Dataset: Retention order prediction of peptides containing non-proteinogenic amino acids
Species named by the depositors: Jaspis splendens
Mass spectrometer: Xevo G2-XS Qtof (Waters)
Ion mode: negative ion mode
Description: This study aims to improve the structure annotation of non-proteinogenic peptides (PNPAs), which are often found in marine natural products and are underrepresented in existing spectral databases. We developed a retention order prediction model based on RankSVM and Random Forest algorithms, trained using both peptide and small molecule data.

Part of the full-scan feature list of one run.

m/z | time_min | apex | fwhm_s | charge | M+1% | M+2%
311.170 | 9.00 | 1.5e3 | 1 | - | - | -
116.928 | 9.01 | 2.4e3 | 25 | - | - | -
311.167 | 9.02 | 1.7e3 | 2 | - | - | -
311.168 | 9.08 | 1.6e3 | 5 | - | - | -
964.020 | 9.14 | 7.5e2 | 1 | - | - | -
998.991 | 9.14 | 1.4e3 | 1 | 1 | 49 | 13
956.029 | 9.15 | 9.1e2 | 1 | - | - | -
1881.117 | 9.15 | 9.2e2 | 1 | - | - | -
1883.047 | 9.16 | 7.3e2 | 1 | - | - | -
998.490 | 9.16 | 2.1e3 | 2 | - | - | -
965.527 | 9.16 | 8.8e2 | 1 | - | - | -
993.055 | 9.17 | 6.6e2 | 1 | - | - | -
1998.031 | 9.17 | 9.2e2 | 2 | - | - | -
999.985 | 9.17 | 8.4e2 | 1 | - | - | -
965.025 | 9.17 | 1.5e3 | 2 | - | - | -
955.999 | 9.17 | 6.6e2 | 1 | - | - | -
1916.065 | 9.18 | 6.7e2 | 1 | - | - | -
993.037 | 9.18 | 6.0e2 | 1 | 2 | 113 | -
942.029 | 9.18 | 1.4e3 | 2 | 1 | 25 | -
1999.996 | 9.18 | 1.2e3 | 2 | - | - | -
2001.028 | 9.18 | 6.2e2 | 1 | - | - | -
963.033 | 9.18 | 1.5e4 | 12 | 1 | 37 | -
986.535 | 9.18 | 4.0e3 | 11 | - | - | -
955.019 | 9.18 | 1.2e3 | 1 | - | - | -
1931.056 | 9.18 | 8.7e2 | 3 | - | - | -
992.550 | 9.19 | 8.7e2 | 0 | - | - | -
957.532 | 9.19 | 6.5e2 | 1 | 1 | 55 | 40
998.497 | 9.19 | 3.1e3 | 11 | 2 | 106 | -
1997.984 | 9.19 | 1.5e3 | 2 | 1 | 135 | -
955.523 | 9.19 | 1.7e3 | 5 | 2 | 87 | -
1930.068 | 9.19 | 1.7e3 | 7 | - | - | -
965.016 | 9.19 | 1.3e3 | 2 | - | - | -
1884.067 | 9.19 | 7.8e2 | 3 | - | - | -
1913.049 | 9.19 | 6.3e2 | 2 | - | - | -
963.533 | 9.19 | 1.1e4 | 12 | - | - | -
1926.066 | 9.19 | 1.1e4 | 10 | 1 | 124 | 81
985.534 | 9.19 | 4.4e3 | 7 | 2 | 110 | -
958.023 | 9.20 | 6.0e2 | 3 | - | - | -
987.035 | 9.20 | 1.9e3 | 11 | - | - | -
962.532 | 9.20 | 1.3e4 | 12 | - | - | -
942.029 | 9.20 | 1.7e3 | 7 | 1 | 22 | -
964.530 | 9.20 | 2.9e3 | 12 | - | - | -
1883.073 | 9.20 | 2.2e3 | 4 | - | - | -
955.538 | 9.20 | 1.2e3 | 1 | - | - | -
942.526 | 9.20 | 6.6e2 | 5 | 1 | 11 | -
956.020 | 9.20 | 1.9e3 | 6 | 2 | 64 | -
954.511 | 9.20 | 7.3e2 | 2 | - | - | -
1929.071 | 9.21 | 3.7e3 | 7 | - | - | -
987.533 | 9.21 | 9.7e2 | 2 | - | - | -
1930.014 | 9.21 | 6.5e2 | 1 | - | - | -
939.529 | 9.21 | 1.8e4 | 11 | 2 | 113 | -
1880.059 | 9.21 | 7.7e3 | 2 | 1 | 113 | 64
946.518 | 9.21 | 5.9e2 | 1 | - | - | -
992.547 | 9.21 | 1.1e3 | 3 | - | - | -
965.526 | 9.22 | 7.2e2 | 1 | - | - | -
987.541 | 9.22 | 6.3e2 | 1 | - | - | -
993.053 | 9.22 | 1.0e3 | 4 | - | - | -
1884.083 | 9.23 | 9.7e2 | 1 | - | - | -
955.021 | 9.23 | 9.3e2 | 3 | - | - | -
1912.059 | 9.23 | 6.3e2 | 3 | - | - | -
987.525 | 9.23 | 7.2e2 | 1 | 1 | 30 | -
116.932 | 9.23 | 9.6e2 | 1 | - | - | -
993.543 | 9.23 | 7.5e2 | 1 | 2 | 63 | -
311.168 | 9.23 | 6.2e2 | 2 | - | - | -
942.533 | 9.24 | 7.4e2 | 0 | - | - | -
1930.118 | 9.24 | 8.0e2 | 2 | - | - | -
1931.067 | 9.25 | 7.3e2 | 5 | - | - | -
957.038 | 9.25 | 6.3e2 | 2 | - | - | -
1997.998 | 9.25 | 1.6e3 | 4 | - | - | -
1883.099 | 9.25 | 1.6e3 | 1 | - | - | -
1931.104 | 9.25 | 6.6e2 | 2 | 1 | 45 | -
2000.048 | 9.25 | 6.2e2 | 1 | - | - | -
1000.506 | 9.25 | 5.9e2 | 3 | - | - | -
1884.059 | 9.26 | 6.6e2 | 2 | - | - | -
954.524 | 9.26 | 6.4e2 | 1 | - | - | -
965.036 | 9.26 | 1.1e3 | 1 | - | - | -
956.519 | 9.26 | 9.0e2 | 3 | 1 | 50 | -
972.528 | 9.26 | 7.4e2 | 1 | - | - | -
100.933 | 9.26 | 8.4e2 | 5 | - | - | -
992.559 | 9.26 | 6.0e2 | 2 | 1 | 94 | -
987.051 | 9.27 | 9.6e2 | 1 | - | - | -
947.520 | 9.27 | 6.2e2 | 4 | - | - | -
311.166 | 9.27 | 7.0e2 | 3 | - | - | -
956.007 | 9.27 | 6.9e2 | 1 | - | - | -
965.027 | 9.27 | 1.2e3 | 2 | - | - | -
942.534 | 9.28 | 8.1e2 | 5 | - | - | -
1883.100 | 9.28 | 1.0e3 | 1 | - | - | -
1998.949 | 9.28 | 8.1e2 | 2 | - | - | -
1929.031 | 9.28 | 1.7e3 | 1 | - | - | -
1883.074 | 9.29 | 1.4e3 | 1 | - | - | -
941.545 | 9.29 | 2.2e3 | 1 | - | - | -
1000.001 | 9.29 | 1.5e3 | 7 | - | - | -
987.017 | 9.29 | 8.2e2 | 2 | - | - | -
2000.000 | 9.29 | 1.1e3 | 6 | 1 | 47 | -
955.513 | 9.29 | 9.4e2 | 2 | - | - | -
987.536 | 9.29 | 7.5e2 | 2 | - | - | -
1998.001 | 9.29 | 1.3e3 | 3 | - | - | -
895.499 | 9.29 | 7.5e2 | 1 | - | - | -
972.520 | 9.29 | 7.2e2 | 2 | 2 | 101 | -
1930.113 | 9.30 | 6.9e2 | 2 | - | - | -
954.516 | 9.30 | 7.9e2 | 7 | - | - | -
956.026 | 9.30 | 1.2e3 | 4 | - | - | -
942.520 | 9.31 | 6.1e2 | 2 | - | - | -
942.030 | 9.31 | 1.3e3 | 2 | - | - | -
1930.041 | 9.31 | 7.4e2 | 2 | - | - | -
973.035 | 9.31 | 7.0e2 | 1 | - | - | -
1883.048 | 9.31 | 1.1e3 | 1 | 1 | 60 | -
1997.974 | 9.32 | 8.6e2 | 1 | - | - | -
965.032 | 9.32 | 1.2e3 | 2 | - | - | -
954.533 | 9.32 | 6.9e2 | 1 | - | - | -
941.529 | 9.32 | 2.0e3 | 4 | - | - | -
999.500 | 9.33 | 1.8e3 | 3 | - | - | -
1999.050 | 9.33 | 7.0e2 | 1 | 1 | 139 | -
1883.110 | 9.33 | 6.7e2 | 2 | - | - | -
1998.004 | 9.33 | 1.1e3 | 1 | 1 | 127 | -
987.044 | 9.34 | 9.6e2 | 1 | - | - | -
1931.093 | 9.34 | 6.9e2 | 1 | - | - | -
1000.019 | 9.34 | 7.7e2 | 3 | - | - | -
941.052 | 9.34 | 1.2e3 | 2 | - | - | -
999.998 | 9.34 | 6.9e2 | 2 | - | - | -
1882.100 | 9.35 | 1.6e3 | 2 | - | - | -
1255.646 | 9.38 | 7.7e2 | 2 | - | - | -
1927.039 | 9.38 | 1.3e3 | 1 | - | - | -
985.544 | 9.39 | 5.9e2 | 1 | - | - | -
1255.619 | 9.39 | 1.0e3 | 3 | 1 | 42 | -
1927.106 | 9.41 | 5.9e2 | 2 | - | - | -
963.026 | 9.42 | 8.8e2 | 3 | - | - | -
964.023 | 9.43 | 8.0e2 | 2 | 2 | 81 | -
1256.633 | 9.43 | 9.5e2 | 2 | - | - | -
100.932 | 9.44 | 6.3e2 | 3 | 1 | 15 | 28
1372.582 | 9.45 | 9.9e2 | 2 | - | - | -
962.543 | 9.45 | 5.9e2 | 1 | - | - | -
1373.554 | 9.46 | 7.1e2 | 1 | - | - | -
1371.555 | 9.46 | 1.3e3 | 2 | - | - | -
1256.651 | 9.46 | 9.9e2 | 1 | - | - | -
1255.621 | 9.47 | 6.2e3 | 1 | - | - | -
1372.523 | 9.47 | 7.5e2 | 1 | - | - | -
1268.599 | 9.49 | 6.6e2 | 3 | - | - | -
1401.537 | 9.50 | 6.2e2 | 1 | 1 | 105 | -
939.536 | 9.51 | 6.1e2 | 1 | 2 | 61 | -
1373.562 | 9.51 | 1.5e3 | 3 | - | - | -
1267.594 | 9.51 | 1.2e3 | 3 | - | - | -
1374.559 | 9.51 | 7.9e2 | 1 | - | - | -
1399.550 | 9.52 | 7.8e2 | 2 | - | - | -
1268.615 | 9.53 | 8.9e2 | 1 | - | - | -
1373.557 | 9.54 | 1.6e3 | 1 | - | - | -
1268.605 | 9.54 | 7.2e2 | 6 | 1 | 89 | -
1257.631 | 9.54 | 1.5e3 | 4 | 1 | 17 | -
1373.579 | 9.54 | 1.4e3 | 3 | - | - | -
1267.619 | 9.54 | 9.3e2 | 3 | - | - | -
1400.553 | 9.55 | 7.2e2 | 7 | - | - | -
1253.620 | 9.55 | 7.3e4 | 9 | 1 | 73 | -
1268.630 | 9.55 | 7.8e2 | 1 | - | - | -
1401.558 | 9.55 | 1.0e3 | 4 | - | - | -
1255.626 | 9.56 | 2.2e4 | 9 | - | - | -
1373.537 | 9.56 | 1.2e3 | 1 | - | - | -
1399.558 | 9.56 | 9.0e2 | 0 | - | - | -
1402.557 | 9.56 | 6.3e2 | 2 | - | - | -
1269.604 | 9.57 | 6.9e2 | 2 | - | - | -
1256.629 | 9.57 | 6.5e3 | 9 | - | - | -
1371.558 | 9.57 | 4.7e3 | 11 | - | - | -
1267.597 | 9.57 | 1.2e3 | 3 | - | - | -
1372.560 | 9.59 | 4.0e3 | 11 | - | - | -
1253.709 | 9.59 | 1.6e3 | 2 | - | - | -
1267.574 | 9.59 | 6.0e2 | 3 | - | - | -
1257.630 | 9.60 | 1.2e3 | 1 | - | - | -
116.927 | 9.61 | 1.1e3 | 2 | - | - | -
1373.539 | 9.61 | 8.0e2 | 2 | - | - | -
1400.546 | 9.61 | 7.3e2 | 2 | - | - | -
100.933 | 9.61 | 6.8e2 | 2 | - | - | -
1373.562 | 9.62 | 1.7e3 | 4 | - | - | -
1401.551 | 9.62 | 9.4e2 | 3 | - | - | -
1399.555 | 9.63 | 8.1e2 | 2 | - | - | -
311.171 | 9.64 | 6.3e2 | 2 | - | - | -
1267.612 | 9.67 | 7.7e2 | 1 | - | - | -
311.169 | 9.71 | 7.3e2 | 5 | - | - | -
1267.634 | 9.72 | 6.6e2 | 2 | - | - | -
311.167 | 9.76 | 7.7e2 | 2 | - | - | -
339.201 | 9.76 | 6.6e2 | 1 | - | - | -
1268.642 | 9.77 | 9.7e2 | 3 | - | - | -
311.170 | 9.78 | 8.2e2 | 3 | - | - | -
1254.652 | 9.79 | 7.9e2 | 1 | - | - | -
100.933 | 9.79 | 7.8e2 | 6 | - | - | -
1254.592 | 9.79 | 6.0e2 | 1 | - | - | -
1267.613 | 9.81 | 8.2e2 | 2 | - | - | -
1267.648 | 9.81 | 1.2e3 | 2 | 1 | 50 | -
100.935 | 9.81 | 9.0e2 | 1 | - | - | -
1269.655 | 9.82 | 6.1e2 | 1 | 1 | 23 | -
1268.634 | 9.82 | 9.2e2 | 2 | 1 | 44 | -
116.932 | 9.82 | 1.2e3 | 1 | - | - | -
1267.634 | 9.83 | 1.3e3 | 2 | - | - | -
1254.613 | 9.83 | 6.4e2 | 1 | - | - | -
1253.593 | 9.84 | 6.1e2 | 1 | - | - | -
339.200 | 9.84 | 6.8e2 | 1 | - | - | -
1267.654 | 9.85 | 8.9e2 | 2 | 1 | 107 | -
1254.615 | 9.86 | 5.9e2 | 3 | - | - | -
311.162 | 9.90 | 6.4e2 | 3 | - | - | -
116.935 | 9.90 | 1.0e3 | 0 | - | - | -
100.933 | 9.92 | 9.9e2 | 2 | - | - | -
311.169 | 9.95 | 6.1e2 | 2 | - | - | -
100.934 | 9.99 | 8.4e2 | 1 | - | - | -
339.203 | 10.02 | 7.5e2 | 2 | - | - | -
339.197 | 10.06 | 7.6e2 | 4 | - | - | -
100.937 | 10.09 | 7.7e2 | 2 | - | - | -
339.200 | 10.12 | 8.4e2 | 2 | 1 | 24 | -
339.197 | 10.13 | 6.7e2 | 2 | - | - | -
100.936 | 10.15 | 1.1e3 | 0 | - | - | -
339.194 | 10.17 | 6.5e2 | 1 | - | - | -
100.933 | 10.19 | 1.3e3 | 6 | - | - | -
339.200 | 10.23 | 6.4e2 | 2 | - | - | -
100.931 | 10.26 | 1.0e3 | 1 | - | - | -
339.201 | 10.28 | 8.2e2 | 3 | - | - | -
339.195 | 10.30 | 6.4e2 | 3 | - | - | -
485.285 | 10.33 | 8.4e2 | 1 | - | - | -
485.282 | 10.38 | 8.1e2 | 2 | - | - | -
339.200 | 10.41 | 6.8e2 | 3 | - | - | -
339.203 | 10.41 | 6.6e2 | 4 | - | - | -
485.281 | 10.44 | 9.0e2 | 2 | - | - | -
339.194 | 10.45 | 5.9e2 | 1 | - | - | -
485.283 | 10.48 | 1.1e3 | 6 | - | - | -
100.936 | 10.51 | 8.9e2 | 1 | - | - | -
485.283 | 10.53 | 9.7e2 | 2 | - | - | -
485.290 | 10.58 | 9.6e2 | 1 | - | - | -
485.276 | 10.59 | 9.2e2 | 1 | - | - | -
339.200 | 10.61 | 6.4e2 | 1 | - | - | -
485.282 | 10.61 | 8.9e2 | 2 | - | - | -
100.937 | 10.63 | 6.0e2 | 1 | - | - | -
485.283 | 10.66 | 1.0e3 | 2 | - | - | -
100.938 | 10.68 | 7.1e2 | 1 | 1 | 11 | 21
485.296 | 10.69 | 6.5e2 | 1 | - | - | -
1200.835 | 10.70 | 1.2e3 | 2 | - | - | -
1318.769 | 10.74 | 6.7e2 | 1 | - | - | -
100.930 | 10.74 | 8.2e2 | 1 | - | - | -
1202.861 | 10.76 | 1.2e3 | 1 | - | - | -
100.937 | 10.76 | 8.4e2 | 1 | - | - | -
1320.787 | 10.76 | 6.2e2 | 2 | - | - | -
339.193 | 10.76 | 6.3e2 | 1 | - | - | -
485.289 | 10.77 | 7.6e2 | 2 | - | - | -
1319.767 | 10.77 | 1.2e3 | 2 | - | - | -
325.183 | 10.78 | 9.8e2 | 6 | 1 | 19 | -
1249.864 | 10.80 | 5.9e2 | 1 | - | - | -
485.277 | 10.81 | 7.0e2 | 2 | - | - | -
485.285 | 10.82 | 1.1e3 | 3 | - | - | -
1249.843 | 10.82 | 9.0e2 | 2 | - | - | -
1188.800 | 10.82 | 8.6e2 | 1 | - | - | -
1235.805 | 10.85 | 6.4e2 | 3 | - | - | -
1204.823 | 10.85 | 6.1e2 | 2 | - | - | -
1188.788 | 10.85 | 1.1e3 | 2 | - | - | -
216.851 | 10.85 | 6.7e2 | 1 | - | - | -
1249.874 | 10.86 | 8.3e2 | 1 | - | - | -
1234.805 | 10.86 | 6.9e2 | 3 | - | - | -
1188.799 | 10.88 | 1.5e3 | 1 | - | - | -
1204.783 | 10.88 | 8.0e2 | 2 | - | - | -
1204.840 | 10.88 | 7.4e2 | 1 | - | - | -
1321.786 | 10.88 | 7.0e2 | 2 | - | - | -
1201.837 | 10.88 | 2.6e4 | 10 | - | - | -
1188.816 | 10.89 | 1.4e3 | 0 | - | - | -
325.179 | 10.89 | 7.6e2 | 1 | - | - | -
1205.797 | 10.89 | 7.4e2 | 0 | - | - | -
1189.781 | 10.89 | 6.0e2 | 1 | 1 | 37 | -
1204.809 | 10.89 | 1.2e3 | 1 | - | - | -
325.183 | 10.89 | 1.1e3 | 1 | 1 | 30 | -
144.924 | 10.89 | 7.3e2 | 2 | - | - | -
1320.778 | 10.89 | 3.1e3 | 1 | - | - | -
117.929 | 10.89 | 6.0e2 | 4 | - | - | -
1306.738 | 10.89 | 6.5e2 | 1 | - | - | -
1235.806 | 10.90 | 7.2e2 | 2 | - | - | -
1189.815 | 10.90 | 9.6e2 | 2 | 1 | 50 | 15
1321.772 | 10.90 | 1.2e3 | 3 | 1 | 33 | -
1200.834 | 10.90 | 3.6e4 | 10 | - | - | -
116.928 | 10.90 | 4.8e3 | 7 | - | - | -
1234.829 | 10.90 | 6.1e2 | 3 | 1 | 79 | -
1202.841 | 10.91 | 1.0e4 | 8 | - | - | -
1246.839 | 10.93 | 2.6e4 | 9 | 1 | 74 | 31
1318.771 | 10.93 | 9.5e3 | 5 | 1 | 80 | 31
1234.785 | 10.93 | 8.6e2 | 2 | 1 | 48 | -
1306.724 | 10.93 | 6.0e2 | 2 | - | - | -
401.085 | 10.93 | 2.0e3 | 2 | 1 | 23 | 16
1239.802 | 10.93 | 6.2e2 | 3 | 1 | 19 | -
1203.842 | 10.93 | 2.8e3 | 8 | - | - | -
1188.801 | 10.93 | 1.6e3 | 3 | - | - | -
1204.808 | 10.93 | 7.9e2 | 2 | - | - | -
1237.840 | 10.93 | 7.4e2 | 2 | - | - | -
1249.849 | 10.94 | 2.2e3 | 7 | 1 | 24 | -
1234.806 | 10.94 | 1.2e3 | 4 | - | - | -
485.281 | 10.94 | 7.0e2 | 1 | 1 | 38 | -
101.934 | 10.94 | 8.1e2 | 3 | - | - | -
1188.785 | 10.94 | 7.4e2 | 1 | - | - | -
216.853 | 10.94 | 6.5e2 | 1 | - | - | -
1236.810 | 10.95 | 2.1e3 | 8 | 1 | 74 | 48
1204.842 | 10.95 | 6.9e2 | 1 | - | - | -
1235.810 | 10.95 | 6.3e2 | 4 | - | - | -
1237.838 | 10.95 | 1.3e3 | 1 | - | - | -
1250.809 | 10.95 | 6.5e2 | 3 | - | - | -
1189.815 | 10.95 | 7.1e2 | 3 | 1 | 52 | -
144.923 | 10.95 | 8.9e2 | 1 | - | - | -
99.925 | 10.96 | 7.8e2 | 8 | - | - | -
1320.746 | 10.96 | 7.7e2 | 1 | - | - | -
1088.753 | 10.96 | 1.1e3 | 1 | 1 | 93 | -
184.863 | 10.96 | 8.3e2 | 5 | - | - | -
1204.825 | 10.96 | 9.3e2 | 1 | - | - | -
1189.790 | 10.96 | 8.9e2 | 2 | 1 | 40 | -
216.856 | 10.96 | 6.0e2 | 1 | - | - | -
1237.789 | 10.96 | 8.0e2 | 1 | - | - | -
1088.736 | 10.97 | 7.5e2 | 1 | 1 | 67 | -
144.920 | 10.97 | 6.5e2 | 1 | - | - | -
1238.804 | 10.98 | 7.6e2 | 2 | - | - | -
1204.795 | 10.98 | 6.3e2 | 1 | - | - | -
1188.819 | 10.99 | 7.7e2 | 1 | - | - | -
1203.873 | 11.00 | 7.3e2 | 1 | - | - | -
115.923 | 11.00 | 7.4e2 | 0 | - | - | -
101.932 | 11.00 | 8.3e2 | 2 | - | - | -
115.919 | 11.00 | 8.6e2 | 2 | - | - | -
1249.871 | 11.00 | 7.8e2 | 3 | - | - | -
1236.801 | 11.01 | 9.9e2 | 1 | 1 | 50 | 38
144.923 | 11.02 | 9.8e2 | 4 | - | - | -
1202.817 | 11.03 | 1.3e3 | 1 | 1 | 41 | -
1088.753 | 11.03 | 1.0e3 | 1 | - | - | -
201.858 | 11.03 | 9.6e2 | 4 | - | - | -
184.866 | 11.03 | 7.0e2 | 1 | - | - | -
99.926 | 11.04 | 8.5e2 | 8 | - | - | -
101.933 | 11.04 | 7.1e2 | 3 | - | - | -
1202.857 | 11.04 | 1.3e3 | 1 | - | - | -
116.924 | 11.05 | 1.0e3 | 1 | - | - | -
1088.744 | 11.05 | 6.1e2 | 1 | - | - | -
1202.836 | 11.06 | 1.6e3 | 1 | 1 | 28 | -
201.864 | 11.06 | 6.5e2 | 1 | - | - | -
1248.866 | 11.06 | 6.2e2 | 1 | - | - | -
101.932 | 11.07 | 8.2e2 | 1 | - | - | -
144.924 | 11.08 | 9.0e2 | 2 | - | - | -
116.923 | 11.12 | 6.3e2 | 1 | - | - | -
101.931 | 11.12 | 7.0e2 | 1 | - | - | -
144.926 | 11.13 | 6.6e2 | 1 | - | - | -
387.032 | 11.13 | 6.9e2 | 1 | - | - | -
485.069 | 11.13 | 2.6e3 | 1 | 1 | 22 | 11
557.112 | 11.14 | 1.1e3 | 1 | - | - | -
485.063 | 11.14 | 8.0e2 | 1 | - | - | -
713.178 | 11.15 | 6.5e2 | 1 | - | - | -
99.923 | 11.15 | 6.0e2 | 2 | - | - | -
637.153 | 11.18 | 6.8e2 | 3 | - | - | -
99.926 | 11.20 | 8.2e2 | 4 | - | - | -
713.177 | 11.21 | 7.0e2 | 4 | - | - | -
115.916 | 11.21 | 6.1e2 | 1 | - | - | -
116.924 | 11.25 | 1.1e3 | 1 | - | - | -
637.153 | 11.26 | 6.8e2 | 1 | - | - | -
299.260 | 11.28 | 6.5e2 | 1 | - | - | -
99.925 | 11.30 | 8.7e2 | 4 | - | - | -
115.920 | 11.31 | 1.3e3 | 3 | - | - | -
201.863 | 11.32 | 7.9e2 | 1 | - | - | -
201.857 | 11.33 | 6.8e2 | 1 | - | - | -
184.866 | 11.34 | 6.7e2 | 2 | - | - | -
116.928 | 11.35 | 1.8e3 | 8 | - | - | -
116.931 | 11.36 | 1.4e3 | 1 | 1 | 4 | 9
101.933 | 11.38 | 1.0e3 | 10 | - | - | -
115.920 | 11.39 | 1.4e3 | 9 | - | - | -
201.859 | 11.40 | 1.2e3 | 2 | - | - | -
99.925 | 11.41 | 1.1e3 | 6 | - | - | -
200.859 | 11.41 | 4.6e3 | 42 | - | - | -
184.864 | 11.41 | 7.0e2 | 4 | - | - | -
100.933 | 11.41 | 7.9e3 | 113 | - | - | -
144.923 | 11.42 | 1.3e3 | 7 | - | - | -
201.858 | 11.42 | 1.2e3 | 3 | - | - | -
184.865 | 11.47 | 7.5e2 | 2 | - | - | -
116.931 | 11.50 | 1.2e3 | 1 | 1 | 16 | -
98.939 | 11.51 | 6.2e2 | 1 | - | - | -
144.926 | 11.51 | 8.1e2 | 1 | - | - | -
99.929 | 11.55 | 7.4e2 | 1 | - | - | -
199.849 | 11.55 | 7.2e2 | 1 | - | - | -
201.854 | 11.56 | 7.4e2 | 1 | - | - | -
144.928 | 11.57 | 8.2e2 | 2 | - | - | -
201.857 | 11.58 | 1.0e3 | 1 | - | - | -
184.866 | 11.59 | 7.2e2 | 1 | - | - | -
144.925 | 11.60 | 1.0e3 | 1 | - | - | -
184.867 | 11.62 | 6.8e2 | 1 | - | - | -
116.925 | 11.62 | 1.2e3 | 2 | 1 | 17 | -
101.933 | 11.64 | 9.7e2 | 4 | - | - | -
184.864 | 11.65 | 7.8e2 | 4 | - | - | -
199.850 | 11.65 | 6.2e2 | 3 | - | - | -
201.858 | 11.66 | 9.5e2 | 9 | - | - | -
116.928 | 11.68 | 1.9e3 | 11 | - | - | -
184.863 | 11.72 | 6.3e2 | 2 | - | - | -
99.925 | 11.73 | 1.1e3 | 3 | - | - | -
144.923 | 11.74 | 1.4e3 | 2 | - | - | -
144.925 | 11.74 | 1.1e3 | 1 | - | - | -
201.863 | 11.74 | 1.0e3 | 2 | 1 | 20 | -
116.929 | 11.75 | 1.6e3 | 3 | - | - | -
184.860 | 11.76 | 6.6e2 | 2 | - | - | -
184.864 | 11.77 | 7.3e2 | 1 | - | - | -
101.934 | 11.77 | 1.1e3 | 5 | - | - | -
115.923 | 11.78 | 9.9e2 | 1 | - | - | -
144.924 | 11.78 | 9.8e2 | 1 | - | - | -
485.282 | 11.79 | 6.2e2 | 2 | - | - | -
116.928 | 11.79 | 1.9e3 | 4 | - | - | -
144.922 | 11.80 | 1.4e3 | 7 | - | - | -
184.862 | 11.81 | 9.0e2 | 2 | - | - | -
201.864 | 11.81 | 6.9e2 | 1 | - | - | -
99.927 | 11.81 | 8.8e2 | 2 | - | - | -
201.853 | 11.82 | 7.3e2 | 1 | - | - | -
184.866 | 11.82 | 7.0e2 | 1 | - | - | -
101.933 | 11.83 | 1.2e3 | 9 | - | - | -
